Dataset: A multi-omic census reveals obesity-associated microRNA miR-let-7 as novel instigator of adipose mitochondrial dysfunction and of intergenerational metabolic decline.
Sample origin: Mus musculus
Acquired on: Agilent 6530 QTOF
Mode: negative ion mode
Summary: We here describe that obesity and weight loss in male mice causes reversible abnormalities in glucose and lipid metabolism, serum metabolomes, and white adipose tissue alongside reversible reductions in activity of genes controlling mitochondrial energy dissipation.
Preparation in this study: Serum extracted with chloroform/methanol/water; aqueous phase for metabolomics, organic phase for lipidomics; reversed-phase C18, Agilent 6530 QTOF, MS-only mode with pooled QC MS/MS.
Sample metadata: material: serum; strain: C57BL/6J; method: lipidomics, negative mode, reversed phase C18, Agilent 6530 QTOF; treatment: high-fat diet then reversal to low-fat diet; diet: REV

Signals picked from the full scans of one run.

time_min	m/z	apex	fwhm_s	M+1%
3.14	293.243	1.5e3	5	-
3.14	709.019	1.1e3	5	-
3.15	138.020	1.5e3	11	-
3.15	575.256	1.2e3	4	-
3.15	400.339	1.2e3	4	-
3.15	171.097	1.2e3	5	-
3.15	456.993	1.1e3	9	-
3.15	146.974	1.1e3	10	-
3.16	277.187	2.1e3	19	-
3.16	490.356	1.2e3	4	-
3.17	849.250	1.6e3	4	-
3.17	443.246	1.2e3	10	-
3.18	493.254	2.8e3	5	-
3.18	576.427	1.5e3	7	-
3.18	773.270	1.4e3	3	-
3.18	633.484	3.2e3	3	47
3.18	559.468	3.0e3	7	40
3.18	723.474	1.7e3	4	-
3.18	679.229	1.2e3	8	-
3.18	203.029	1.2e3	10	-
3.18	797.486	1.1e3	2	-
3.18	705.379	1.1e3	6	-
3.19	641.468	3.1e3	8	45
3.19	715.479	2.2e3	9	57
3.19	776.548	2.1e3	4	61
3.19	603.450	1.2e3	6	-
3.20	546.419	3.3e3	7	39
3.20	543.232	2.6e3	6	-
3.20	505.267	2.5e3	7	-
3.20	495.367	1.7e3	7	48
3.21	780.542	3.2e3	5	56
3.21	448.237	2.6e3	5	-
3.21	989.484	2.0e3	7	54
3.21	1193.956	1.8e3	4	68
3.21	691.462	1.5e3	3	-
3.21	1203.252	1.3e3	8	-
3.21	704.394	1.2e3	3	-
3.21	425.261	1.2e3	3	-
3.22	421.211	3.1e3	4	31
3.22	623.377	3.0e3	6	34
3.22	276.992	3.0e3	86	-
3.22	1135.732	2.7e3	5	71
3.22	431.238	2.4e3	8	-
3.22	417.315	2.0e3	9	-
3.22	557.270	2.0e3	6	-
3.22	765.468	1.9e3	4	-
3.22	727.492	1.7e3	5	59
3.22	1351.949	1.7e3	3	87
3.22	454.118	1.7e3	9	-
3.22	1211.718	1.7e3	5	62
3.22	602.452	1.5e3	6	-
3.22	847.473	1.3e3	5	-
3.22	883.705	1.3e3	3	-
3.22	644.365	1.3e3	6	-
3.22	280.981	1.3e3	14	-
3.22	645.490	1.2e3	5	-
3.22	585.217	1.2e3	8	-
3.22	775.495	1.2e3	8	-
3.22	725.449	1.1e3	4	-
3.22	587.254	1.1e3	8	-
3.22	704.383	1.1e3	5	-
3.22	424.267	1.1e3	6	-
3.23	683.462	3.2e3	5	47
3.23	581.230	2.5e3	7	-
3.23	601.457	2.1e3	5	-
3.23	503.213	2.0e3	7	-
3.23	670.488	1.7e3	2	-
3.23	1275.960	1.5e3	4	78
3.23	1217.737	1.5e3	5	-
3.23	625.236	1.4e3	7	-
3.23	446.427	1.4e3	5	-
3.23	378.239	1.3e3	5	-
3.23	597.229	1.3e3	6	-
3.23	294.180	1.2e3	10	-
3.23	307.257	1.1e3	7	-
3.23	1202.250	3.2e3	7	-
3.23	609.480	1.9e3	5	49
3.23	995.501	1.6e3	7	55
3.23	340.124	1.6e3	19	-
3.23	155.006	1.5e3	3	-
3.23	319.228	1.3e3	6	-
3.23	721.458	1.2e3	6	-
3.23	461.356	1.2e3	5	-
3.24	195.087	1.1e3	4	-
3.25	803.462	1.1e3	5	-
3.25	1071.486	1.1e3	5	-
3.26	767.250	2.1e3	10	-
3.26	806.557	2.0e3	5	62
3.26	513.244	1.5e3	10	-
3.26	171.100	1.4e3	3	-
3.27	773.265	1.6e3	10	-
3.27	430.154	1.5e3	3	-
3.27	441.253	1.3e3	19	-
3.27	791.493	1.1e3	10	71
3.27	597.382	2.1e3	4	35
3.27	647.416	2.0e3	8	49
3.27	490.276	1.1e3	4	-
3.28	239.098	2.3e3	4	-
3.28	449.360	1.8e3	11	-
3.29	319.230	1.1e3	6	-
